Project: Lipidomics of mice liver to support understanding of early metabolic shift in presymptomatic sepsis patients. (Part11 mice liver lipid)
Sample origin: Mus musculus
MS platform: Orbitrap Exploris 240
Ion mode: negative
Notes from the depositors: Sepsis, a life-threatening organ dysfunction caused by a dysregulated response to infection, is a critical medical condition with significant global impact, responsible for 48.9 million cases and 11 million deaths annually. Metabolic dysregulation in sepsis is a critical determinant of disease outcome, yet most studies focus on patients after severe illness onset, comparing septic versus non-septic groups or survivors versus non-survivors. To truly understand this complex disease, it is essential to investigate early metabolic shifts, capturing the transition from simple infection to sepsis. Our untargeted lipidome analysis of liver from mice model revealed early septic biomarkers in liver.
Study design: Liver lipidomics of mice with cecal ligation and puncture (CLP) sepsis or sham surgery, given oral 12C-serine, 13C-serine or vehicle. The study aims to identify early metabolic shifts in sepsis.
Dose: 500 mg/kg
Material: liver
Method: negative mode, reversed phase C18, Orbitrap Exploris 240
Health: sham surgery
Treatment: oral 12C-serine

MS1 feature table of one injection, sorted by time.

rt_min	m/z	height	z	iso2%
7.34	876.489	2.0e5	1	-
7.34	846.471	1.9e5	-	-
7.34	881.212	1.3e5	-	-
7.35	877.124	4.6e5	-	-
7.35	818.531	3.2e5	-	-
7.35	910.524	3.0e5	-	-
7.35	967.174	2.7e5	1	87
7.35	911.569	1.8e5	1	-
7.35	240.059	1.4e5	-	-
7.36	491.359	3.5e5	-	-
7.36	898.483	3.2e5	1	-
7.36	860.474	2.6e5	-	-
7.36	940.540	2.3e5	-	-
7.36	377.273	1.3e5	-	-
7.38	820.466	1.7e5	1	55
7.38	1022.424	1.3e5	-	-
7.38	1092.494	1.2e5	-	-
7.39	960.453	3.9e5	1	30
7.39	962.536	3.8e5	-	-
7.39	880.123	1.8e5	-	-
7.40	1086.475	1.4e5	-	-
7.41	493.242	9.3e5	-	-
7.41	207.976	2.9e5	-	-
7.41	607.328	1.6e5	-	-
7.42	228.960	1.6e5	-	-
7.42	746.512	1.3e5	-	-
7.42	978.512	1.3e5	1	-
7.43	299.002	4.2e5	-	-
7.44	256.955	1.0e6	-	-
7.44	341.049	2.2e5	-	-
7.44	607.139	2.0e5	1	28
7.44	936.536	1.7e5	1	-
7.44	219.845	1.4e5	-	-
7.45	982.534	8.4e5	1	20
7.45	304.914	3.7e5	-	-
7.45	904.537	3.5e5	-	-
7.45	988.550	3.4e5	1	-
7.45	869.564	2.0e5	-	-
7.45	204.974	1.5e5	-	-
7.45	242.944	1.4e5	-	-
7.45	911.528	1.3e5	-	-
7.46	842.548	4.9e5	1	48
7.46	1050.519	3.8e5	-	-
7.46	922.073	2.1e5	-	-
7.47	859.185	5.7e5	1	108
7.47	986.469	3.4e5	1	-
7.47	925.076	2.3e5	-	-
7.48	918.481	7.8e5	1	-
7.48	673.098	4.5e5	-	-
7.48	924.495	3.7e5	-	-
7.48	853.135	3.1e5	1	-
7.48	918.206	2.3e5	-	-
7.48	812.128	1.5e5	-	-
7.49	932.103	8.4e5	1	66
7.49	953.124	4.9e5	-	-
7.49	864.575	4.0e5	1	-
7.49	892.172	3.0e5	-	-
7.49	901.178	1.6e5	-	-
7.50	744.227	8.8e5	-	-
7.50	654.087	8.4e5	-	-
7.50	951.180	8.0e5	1	-
7.50	931.150	5.6e5	1	-
7.50	656.068	5.2e5	-	-
7.50	567.087	4.1e5	-	-
7.50	521.083	3.2e5	-	-
7.50	950.495	3.1e5	-	-
7.50	876.157	2.7e5	-	-
7.50	648.481	1.9e5	-	-
7.52	861.550	1.1e6	1	16
7.52	203.087	1.0e6	-	-
7.52	653.087	1.0e6	-	-
7.52	671.099	8.8e5	1	-
7.52	822.153	6.9e5	1	-
7.52	894.158	5.5e5	-	-
7.52	203.074	5.3e5	-	-
7.52	895.157	5.2e5	-	-
7.52	955.123	4.0e5	1	-
7.52	744.562	2.5e5	-	-
7.52	227.495	2.3e5	-	-
7.52	894.487	1.6e5	-	-
7.53	744.069	8.0e5	-	-
7.53	655.067	6.7e5	-	-
7.53	744.027	3.2e5	-	-
7.53	863.164	3.1e5	-	-
7.53	922.503	2.1e5	-	-
7.54	580.495	4.8e5	-	-
7.54	744.210	4.5e5	-	-
7.54	657.067	3.5e5	1	-
7.54	864.165	2.8e5	-	-
7.54	421.226	1.8e5	-	-
7.55	954.125	3.5e5	-	-
7.55	809.192	2.6e5	-	-
7.55	1007.535	1.9e5	-	-
7.56	686.151	5.6e5	-	-
7.56	865.163	2.7e5	-	-
7.57	806.571	5.8e5	-	-
7.58	879.213	2.5e5	-	-
7.58	993.489	1.7e5	-	-
7.59	687.149	4.3e5	-	-
7.59	967.174	4.2e5	1	89
